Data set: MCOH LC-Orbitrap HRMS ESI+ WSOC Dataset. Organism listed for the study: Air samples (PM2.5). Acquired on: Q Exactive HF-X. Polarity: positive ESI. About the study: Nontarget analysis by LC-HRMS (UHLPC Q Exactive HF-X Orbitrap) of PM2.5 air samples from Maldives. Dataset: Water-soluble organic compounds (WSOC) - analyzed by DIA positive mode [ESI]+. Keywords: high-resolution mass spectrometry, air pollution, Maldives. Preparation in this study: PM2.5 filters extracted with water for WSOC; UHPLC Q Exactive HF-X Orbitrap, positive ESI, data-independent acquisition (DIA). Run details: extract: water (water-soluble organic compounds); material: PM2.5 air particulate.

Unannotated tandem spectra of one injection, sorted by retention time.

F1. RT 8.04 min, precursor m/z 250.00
(167.0703 : 48)  (149.0598 : 51)  (139.9685 : 46)  (121.0648 : 53)  (117.1023 : 47)  (115.0542 : 75)  (106.0664 : 45)  (105.0460 : 65)  (95.0534 : 120)  (93.0741 : 58)  (93.0615 : 60)  (91.0594 : 168)  (89.0658 : 99)  (85.0828 : 46)  (81.0772 : 49)  (79.0590 : 93)  (77.0409 : 59)  (72.0444 : 52)  (67.0543 : 56)  (65.9256 : 54)  (65.0387 : 130)  (63.9288 : 56)  (59.0606 : 1000)  (58.0654 : 47)  (55.0545 : 59)  (55.0182 : 55)  (53.0389 : 109)  (51.0233 : 51)

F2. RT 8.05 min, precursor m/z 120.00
(118.0862 : 138)  (110.0600 : 60)  (105.0458 : 54)  (101.1096 : 72)  (100.0790 : 115)  (96.0487 : 101)  (95.0646 : 52)  (95.0534 : 92)  (91.0593 : 154)  (83.0930 : 66)  (82.0600 : 48)  (81.0772 : 64)  (79.0590 : 128)  (69.0699 : 44)  (67.0543 : 124)  (65.9256 : 50)  (65.0387 : 83)  (63.9287 : 96)  (62.9292 : 72)  (60.0446 : 1000)  (59.0732 : 169)  (58.0653 : 264)  (58.0290 : 59)  (56.0497 : 59)  (55.0545 : 339)  (53.0389 : 87)  (51.0233 : 47)  (50.0155 : 44)

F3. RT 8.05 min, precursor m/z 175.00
(140.9908 : 249)  (139.9684 : 254)  (138.9926 : 647)  (123.0804 : 224)  (121.0647 : 224)  (120.0807 : 298)  (118.0861 : 278)  (109.0648 : 263)  (100.1154 : 584)  (98.0997 : 250)  (97.9612 : 219)  (97.0681 : 379)  (95.0534 : 400)  (93.0741 : 485)  (91.0593 : 489)  (83.0930 : 1000)  (81.0772 : 317)  (79.0590 : 445)  (67.9244 : 217)  (67.0543 : 235)  (65.9256 : 302)  (65.0387 : 373)  (64.9273 : 237)  (63.9287 : 533)  (62.9292 : 505)  (55.0545 : 711)  (53.0389 : 294)  (51.0233 : 240)

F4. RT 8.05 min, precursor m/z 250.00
(167.0702 : 52)  (149.0597 : 53)  (128.0620 : 47)  (115.0542 : 82)  (106.0663 : 45)  (105.0459 : 69)  (99.0474 : 46)  (95.0534 : 122)  (93.0741 : 60)  (93.0615 : 54)  (91.0594 : 180)  (89.0657 : 100)  (87.0499 : 48)  (85.0827 : 50)  (81.0772 : 45)  (80.0543 : 46)  (79.0590 : 97)  (77.0408 : 62)  (72.0444 : 50)  (67.0543 : 56)  (65.9256 : 52)  (65.0387 : 131)  (63.9287 : 53)  (59.0606 : 1000)  (58.0653 : 48)  (55.0545 : 52)  (55.0181 : 52)  (53.0389 : 100)

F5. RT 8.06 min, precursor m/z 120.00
(118.0862 : 166)  (110.0600 : 74)  (105.0459 : 58)  (101.1096 : 85)  (100.0790 : 115)  (96.0487 : 104)  (95.0646 : 54)  (95.0534 : 102)  (94.0694 : 50)  (91.0594 : 170)  (83.0930 : 64)  (82.0599 : 61)  (81.0772 : 71)  (80.0543 : 49)  (79.0590 : 130)  (67.0543 : 137)  (65.0387 : 100)  (64.9274 : 48)  (63.9287 : 89)  (62.9292 : 97)  (60.0446 : 1000)  (59.0732 : 202)  (58.0654 : 305)  (58.0290 : 64)  (56.0497 : 63)  (55.0545 : 363)  (53.0389 : 86)  (50.0155 : 55)

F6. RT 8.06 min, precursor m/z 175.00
(139.9684 : 264)  (138.9927 : 585)  (123.0804 : 228)  (121.0648 : 266)  (120.0808 : 311)  (118.0862 : 295)  (109.0648 : 270)  (105.0711 : 260)  (100.1154 : 576)  (98.0997 : 260)  (97.0681 : 388)  (95.0898 : 251)  (95.0534 : 409)  (93.0741 : 473)  (91.0594 : 507)  (83.0930 : 1000)  (81.0772 : 350)  (79.0590 : 466)  (67.9244 : 260)  (67.0543 : 270)  (65.9256 : 350)  (65.0387 : 439)  (64.9273 : 225)  (63.9287 : 600)  (62.9292 : 485)  (55.0545 : 719)  (53.0389 : 286)  (51.0233 : 289)

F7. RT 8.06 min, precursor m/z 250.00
(167.0702 : 47)  (153.0546 : 42)  (149.0597 : 57)  (139.9684 : 45)  (128.0620 : 41)  (121.0648 : 49)  (117.1022 : 41)  (115.0542 : 84)  (105.0459 : 65)  (99.0474 : 48)  (95.0534 : 114)  (93.0741 : 58)  (93.0615 : 46)  (91.0594 : 165)  (89.0657 : 93)  (85.0827 : 42)  (81.0772 : 49)  (79.0590 : 91)  (77.0409 : 50)  (67.0543 : 54)  (65.9256 : 49)  (65.0387 : 119)  (63.9287 : 51)  (59.0606 : 1000)  (58.0654 : 44)  (55.0545 : 57)  (55.0181 : 53)  (53.0389 : 93)

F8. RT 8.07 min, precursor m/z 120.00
(118.0862 : 152)  (110.0600 : 61)  (105.0459 : 53)  (101.1096 : 77)  (100.0790 : 115)  (96.0487 : 99)  (95.0534 : 100)  (91.0594 : 168)  (83.0930 : 61)  (82.0600 : 56)  (81.0772 : 66)  (79.0590 : 124)  (70.0652 : 53)  (67.0543 : 137)  (65.9256 : 52)  (65.0387 : 106)  (63.9287 : 86)  (62.9292 : 83)  (60.0446 : 1000)  (59.0732 : 221)  (58.0654 : 284)  (58.0290 : 61)  (56.0497 : 60)  (55.0545 : 330)  (55.0182 : 53)  (53.0389 : 102)  (51.0233 : 61)  (50.0155 : 51)

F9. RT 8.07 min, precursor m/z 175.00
(140.9909 : 289)  (139.9684 : 221)  (138.9927 : 580)  (120.0808 : 304)  (118.0862 : 269)  (109.0648 : 276)  (105.0710 : 235)  (100.1154 : 634)  (98.0997 : 235)  (97.9612 : 220)  (97.0681 : 351)  (95.0898 : 216)  (95.0534 : 373)  (93.0741 : 418)  (91.0594 : 476)  (83.0930 : 1000)  (81.0772 : 338)  (79.0590 : 442)  (67.0543 : 263)  (65.9256 : 277)  (65.0387 : 391)  (64.9274 : 219)  (63.9287 : 464)  (62.9292 : 463)  (58.0653 : 231)  (55.0545 : 768)  (53.0389 : 295)  (51.0233 : 248)

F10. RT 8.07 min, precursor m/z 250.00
(167.0702 : 46)  (153.0545 : 40)  (149.0597 : 51)  (121.0648 : 43)  (115.0542 : 75)  (106.0663 : 39)  (105.0459 : 57)  (99.0474 : 48)  (95.0534 : 111)  (93.0741 : 57)  (93.0615 : 42)  (91.0594 : 161)  (89.0657 : 81)  (81.0772 : 44)  (80.0543 : 40)  (79.0590 : 89)  (77.0409 : 52)  (72.0444 : 39)  (67.0543 : 51)  (65.9256 : 48)  (65.0387 : 117)  (63.9287 : 47)  (59.0606 : 1000)  (58.0654 : 41)  (55.0545 : 52)  (55.0181 : 48)  (53.0389 : 94)  (51.0233 : 45)

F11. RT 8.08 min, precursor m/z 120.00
(118.0862 : 152)  (110.0600 : 72)  (105.0459 : 61)  (101.1096 : 78)  (100.0790 : 118)  (97.0681 : 46)  (96.0487 : 103)  (95.0534 : 103)  (91.0594 : 174)  (83.0930 : 57)  (82.0600 : 61)  (81.0772 : 73)  (80.0542 : 49)  (79.0590 : 132)  (67.0543 : 137)  (65.0387 : 100)  (63.9287 : 85)  (62.9292 : 89)  (60.0446 : 1000)  (59.0732 : 184)  (58.0654 : 289)  (58.0290 : 65)  (56.0497 : 69)  (55.0545 : 333)  (55.0181 : 51)  (53.0389 : 88)  (51.0233 : 56)  (50.0155 : 51)

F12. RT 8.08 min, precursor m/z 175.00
(139.9684 : 259)  (138.9926 : 424)  (123.0804 : 244)  (121.0648 : 251)  (120.0808 : 243)  (118.0862 : 240)  (109.0648 : 249)  (105.0711 : 229)  (100.1154 : 542)  (98.0997 : 202)  (97.0681 : 389)  (95.0898 : 234)  (95.0534 : 416)  (93.0741 : 489)  (91.0594 : 483)  (83.0930 : 1000)  (81.0772 : 360)  (79.0590 : 461)  (67.9244 : 205)  (67.0543 : 292)  (65.9256 : 295)  (65.0387 : 412)  (63.9287 : 508)  (62.9292 : 349)  (58.0654 : 226)  (55.0545 : 668)  (53.0389 : 288)  (51.0233 : 237)

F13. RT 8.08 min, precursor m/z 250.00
(167.0702 : 53)  (153.0545 : 43)  (149.0597 : 54)  (121.0648 : 48)  (115.0542 : 80)  (109.0648 : 42)  (106.0663 : 40)  (105.0459 : 62)  (99.0474 : 52)  (95.0534 : 121)  (93.0741 : 57)  (91.0594 : 160)  (89.0657 : 77)  (85.0827 : 40)  (81.0772 : 46)  (80.0543 : 40)  (79.0590 : 95)  (77.0409 : 56)  (67.0543 : 55)  (65.9256 : 50)  (65.0387 : 127)  (63.9287 : 48)  (59.0606 : 1000)  (58.0654 : 40)  (55.0545 : 56)  (55.0181 : 52)  (53.0389 : 98)  (51.0233 : 45)

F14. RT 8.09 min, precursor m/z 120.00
(118.0862 : 148)  (110.0600 : 69)  (105.0459 : 58)  (101.1096 : 78)  (100.0790 : 119)  (96.0487 : 87)  (95.0534 : 106)  (93.0741 : 50)  (91.0594 : 155)  (83.0930 : 52)  (82.0599 : 57)  (81.0772 : 74)  (79.0590 : 120)  (69.0335 : 46)  (67.0543 : 143)  (65.9256 : 49)  (65.0387 : 91)  (63.9287 : 84)  (62.9292 : 90)  (60.0446 : 1000)  (59.0732 : 185)  (58.0654 : 265)  (58.0290 : 64)  (56.0497 : 60)  (55.0545 : 303)  (55.0182 : 47)  (53.0389 : 90)  (51.0233 : 53)

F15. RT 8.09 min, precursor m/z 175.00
(148.0868 : 279)  (139.9684 : 287)  (138.9927 : 388)  (123.0804 : 279)  (120.0808 : 276)  (118.0862 : 278)  (109.0648 : 297)  (107.0867 : 241)  (105.0711 : 253)  (100.1154 : 561)  (97.9612 : 242)  (97.0681 : 359)  (95.0898 : 264)  (95.0534 : 426)  (93.0741 : 478)  (91.0594 : 495)  (83.0930 : 1000)  (81.0772 : 385)  (79.0590 : 475)  (67.9244 : 244)  (67.0543 : 289)  (65.9256 : 315)  (65.0387 : 457)  (63.9287 : 556)  (62.9292 : 374)  (55.0545 : 693)  (53.0389 : 309)  (51.0233 : 261)

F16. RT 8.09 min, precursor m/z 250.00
(167.0702 : 49)  (153.0546 : 42)  (149.0598 : 47)  (139.9685 : 43)  (128.0620 : 41)  (121.0648 : 45)  (115.0542 : 77)  (109.0648 : 41)  (105.0711 : 43)  (105.0459 : 69)  (99.0474 : 58)  (95.0534 : 114)  (93.0741 : 62)  (91.0594 : 159)  (89.0658 : 70)  (81.0772 : 46)  (80.0543 : 42)  (79.0590 : 89)  (77.0409 : 51)  (67.0543 : 52)  (65.9256 : 52)  (65.0387 : 125)  (63.9287 : 48)  (59.0606 : 1000)  (55.0545 : 53)  (55.0181 : 49)  (53.0389 : 94)  (51.0233 : 42)

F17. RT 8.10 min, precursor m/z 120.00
(118.0862 : 160)  (110.0600 : 73)  (105.0459 : 53)  (101.1096 : 66)  (100.0790 : 117)  (97.0681 : 48)  (96.0487 : 97)  (95.0534 : 105)  (91.0594 : 174)  (82.0599 : 60)  (81.0772 : 72)  (80.0543 : 51)  (79.0590 : 135)  (69.0335 : 48)  (67.0543 : 139)  (65.0387 : 106)  (63.9287 : 76)  (62.9292 : 71)  (60.0446 : 1000)  (59.0732 : 182)  (58.0654 : 261)  (58.0290 : 62)  (56.0497 : 61)  (55.0545 : 319)  (55.0181 : 53)  (53.0389 : 94)  (51.0233 : 49)  (50.0155 : 51)

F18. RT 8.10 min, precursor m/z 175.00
(148.0867 : 313)  (140.9908 : 236)  (138.9926 : 508)  (123.0804 : 235)  (120.0807 : 239)  (118.0862 : 261)  (109.0648 : 294)  (107.0867 : 219)  (105.0710 : 218)  (100.1154 : 547)  (98.0997 : 209)  (97.0680 : 321)  (95.0898 : 222)  (95.0534 : 347)  (93.0741 : 402)  (91.0593 : 446)  (83.0930 : 1000)  (81.0772 : 336)  (79.0590 : 386)  (67.0543 : 253)  (65.9256 : 255)  (65.0387 : 319)  (64.9273 : 228)  (63.9287 : 416)  (62.9292 : 458)  (55.0545 : 683)  (53.0389 : 255)  (51.0233 : 218)

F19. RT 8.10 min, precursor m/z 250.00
(167.0701 : 52)  (153.0546 : 43)  (149.0597 : 54)  (139.9684 : 40)  (121.0647 : 47)  (115.0542 : 80)  (109.0648 : 43)  (105.0459 : 60)  (99.0474 : 64)  (95.0898 : 40)  (95.0534 : 114)  (93.0741 : 57)  (91.0594 : 160)  (89.0657 : 64)  (81.0772 : 47)  (80.0543 : 40)  (79.0590 : 86)  (77.0409 : 59)  (67.0543 : 50)  (65.9256 : 47)  (65.0387 : 117)  (63.9287 : 52)  (59.0606 : 1000)  (58.0654 : 40)  (55.0545 : 59)  (55.0181 : 45)  (53.0389 : 89)  (51.0233 : 43)

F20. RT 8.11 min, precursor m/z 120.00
(118.0862 : 164)  (110.0600 : 103)  (105.0459 : 58)  (101.1096 : 80)  (100.0790 : 120)  (96.0487 : 96)  (95.0534 : 112)  (94.0694 : 51)  (93.0741 : 52)  (91.0594 : 182)  (83.0930 : 55)  (82.0599 : 67)  (81.0772 : 82)  (80.0543 : 59)  (79.0590 : 138)  (67.0543 : 158)  (65.0387 : 103)  (63.9287 : 88)  (62.9292 : 73)  (60.0446 : 1000)  (59.0732 : 196)  (58.0654 : 280)  (58.0290 : 60)  (56.0497 : 65)  (55.0545 : 289)  (55.0181 : 56)  (53.0389 : 101)  (50.0154 : 49)

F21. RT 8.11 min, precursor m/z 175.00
(148.0868 : 373)  (139.9684 : 258)  (138.9927 : 372)  (123.0804 : 302)  (121.0648 : 222)  (120.0808 : 285)  (118.0862 : 270)  (109.0648 : 354)  (107.0867 : 268)  (100.1154 : 595)  (97.9612 : 229)  (97.0681 : 368)  (95.0898 : 304)  (95.0534 : 370)  (93.0741 : 485)  (91.0594 : 544)  (83.0930 : 1000)  (81.0772 : 424)  (79.0590 : 469)  (67.0543 : 277)  (65.9256 : 281)  (65.0387 : 436)  (63.9287 : 485)  (62.9292 : 259)  (58.0654 : 229)  (55.0545 : 678)  (53.0389 : 310)  (51.0233 : 270)

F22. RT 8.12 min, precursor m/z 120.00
(118.0862 : 182)  (110.0600 : 107)  (105.0459 : 65)  (101.1096 : 80)  (100.0790 : 118)  (96.0487 : 94)  (95.0534 : 117)  (93.0741 : 56)  (91.0594 : 192)  (83.0930 : 61)  (82.0600 : 70)  (81.0772 : 87)  (80.0542 : 54)  (79.0590 : 138)  (67.0543 : 170)  (65.0387 : 117)  (63.9287 : 79)  (62.9292 : 101)  (60.0446 : 1000)  (59.0732 : 200)  (58.0654 : 295)  (58.0290 : 63)  (56.0497 : 63)  (55.0545 : 297)  (55.0181 : 59)  (53.0389 : 93)  (51.0233 : 54)  (50.0155 : 53)

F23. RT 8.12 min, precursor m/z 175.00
(148.0868 : 417)  (140.9909 : 257)  (139.9684 : 259)  (138.9926 : 544)  (123.0804 : 303)  (120.0808 : 254)  (118.0862 : 292)  (109.0648 : 352)  (107.0867 : 334)  (100.1154 : 585)  (97.0681 : 385)  (95.0898 : 280)  (95.0534 : 428)  (93.0741 : 447)  (91.0594 : 572)  (83.0930 : 1000)  (81.0772 : 438)  (79.0590 : 496)  (67.9244 : 249)  (67.0543 : 343)  (65.9256 : 355)  (65.0387 : 469)  (64.9273 : 258)  (63.9287 : 560)  (62.9292 : 508)  (55.0545 : 784)  (53.0389 : 340)  (51.0233 : 286)

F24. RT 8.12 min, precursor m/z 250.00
(167.0701 : 42)  (153.0545 : 36)  (149.0597 : 47)  (128.0620 : 36)  (121.0647 : 42)  (115.0542 : 66)  (109.0648 : 42)  (105.0710 : 38)  (105.0459 : 60)  (99.0474 : 65)  (95.0898 : 39)  (95.0534 : 104)  (93.0741 : 54)  (91.0594 : 139)  (89.0657 : 58)  (81.0772 : 45)  (80.0543 : 38)  (79.0590 : 82)  (77.0409 : 48)  (67.0543 : 47)  (65.9256 : 43)  (65.0387 : 110)  (63.9287 : 45)  (59.0606 : 1000)  (55.0545 : 52)  (55.0181 : 49)  (53.0389 : 85)  (51.0233 : 45)

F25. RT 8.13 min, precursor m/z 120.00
(118.0862 : 135)  (110.0600 : 99)  (105.0459 : 53)  (101.1096 : 61)  (100.0790 : 106)  (96.0487 : 78)  (95.0534 : 106)  (91.0594 : 157)  (82.0599 : 53)  (81.0772 : 68)  (80.0543 : 50)  (79.0590 : 127)  (67.0543 : 141)  (65.9256 : 46)  (65.0387 : 95)  (63.9287 : 86)  (62.9292 : 70)  (60.0446 : 1000)  (59.0732 : 173)  (58.0654 : 277)  (58.0290 : 55)  (56.0497 : 58)  (55.0545 : 282)  (55.0181 : 52)  (53.0389 : 89)  (53.0025 : 46)  (51.0233 : 49)  (50.0155 : 47)

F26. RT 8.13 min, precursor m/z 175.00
(148.0868 : 463)  (140.9909 : 222)  (139.9684 : 262)  (138.9927 : 474)  (123.0804 : 314)  (121.0648 : 228)  (120.0808 : 251)  (118.0862 : 273)  (109.0648 : 377)  (107.0867 : 337)  (105.0711 : 232)  (100.1154 : 572)  (97.0681 : 348)  (95.0898 : 275)  (95.0534 : 411)  (93.0741 : 449)  (91.0594 : 473)  (83.0930 : 1000)  (81.0772 : 466)  (79.0590 : 524)  (67.0543 : 313)  (65.9256 : 317)  (65.0387 : 413)  (63.9287 : 507)  (62.9292 : 301)  (55.0545 : 700)  (53.0389 : 307)  (51.0233 : 277)

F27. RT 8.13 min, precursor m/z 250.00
(167.0702 : 43)  (149.0597 : 40)  (139.9684 : 36)  (128.0620 : 38)  (121.0648 : 41)  (115.0542 : 72)  (109.0648 : 44)  (105.0459 : 61)  (99.0474 : 67)  (95.0898 : 41)  (95.0534 : 103)  (93.0741 : 55)  (91.0594 : 149)  (89.0658 : 55)  (81.0772 : 46)  (80.0543 : 39)  (79.0590 : 86)  (77.0409 : 47)  (67.0543 : 49)  (65.9256 : 44)  (65.0387 : 119)  (63.9287 : 46)  (59.0606 : 1000)  (58.0654 : 37)  (55.0545 : 49)  (55.0181 : 46)  (53.0389 : 95)  (51.0233 : 43)

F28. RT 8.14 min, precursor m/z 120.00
(118.0863 : 147)  (112.0393 : 47)  (110.0600 : 118)  (105.0460 : 55)  (101.1096 : 69)  (100.0791 : 117)  (96.0487 : 77)  (95.0534 : 113)  (91.0594 : 159)  (82.0600 : 62)  (81.0773 : 72)  (80.0543 : 57)  (79.0590 : 126)  (69.0700 : 50)  (67.0544 : 151)  (65.0387 : 107)  (63.9288 : 83)  (62.9292 : 73)  (60.0446 : 1000)  (59.0732 : 196)  (58.0654 : 272)  (58.0290 : 61)  (56.0498 : 62)  (55.0545 : 290)  (55.0182 : 54)  (53.0389 : 96)  (51.0233 : 54)  (50.0155 : 51)

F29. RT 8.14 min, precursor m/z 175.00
(148.0868 : 565)  (139.9684 : 254)  (138.9926 : 460)  (123.0804 : 356)  (120.0808 : 256)  (118.0862 : 289)  (109.0648 : 353)  (107.0867 : 368)  (105.0711 : 271)  (100.1154 : 520)  (97.9612 : 235)  (97.0681 : 310)  (95.0898 : 313)  (95.0534 : 431)  (93.0741 : 437)  (91.0594 : 601)  (83.0930 : 1000)  (81.0772 : 470)  (79.0590 : 507)  (67.0543 : 369)  (65.9256 : 330)  (65.0387 : 454)  (63.9287 : 584)  (62.9292 : 441)  (58.0654 : 258)  (55.0545 : 747)  (53.0389 : 338)  (51.0233 : 294)

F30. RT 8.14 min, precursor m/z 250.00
(167.0702 : 46)  (153.0546 : 39)  (149.0597 : 42)  (139.9684 : 42)  (121.0648 : 43)  (115.0542 : 68)  (111.0440 : 37)  (109.0648 : 47)  (105.0711 : 38)  (105.0459 : 58)  (99.0474 : 72)  (95.0898 : 39)  (95.0534 : 105)  (93.0741 : 57)  (91.0594 : 147)  (89.0657 : 52)  (81.0772 : 49)  (79.0590 : 94)  (77.0409 : 46)  (67.0543 : 51)  (65.9256 : 45)  (65.0387 : 114)  (63.9287 : 43)  (59.0606 : 1000)  (55.0545 : 50)  (55.0181 : 44)  (53.0389 : 90)  (51.0233 : 42)
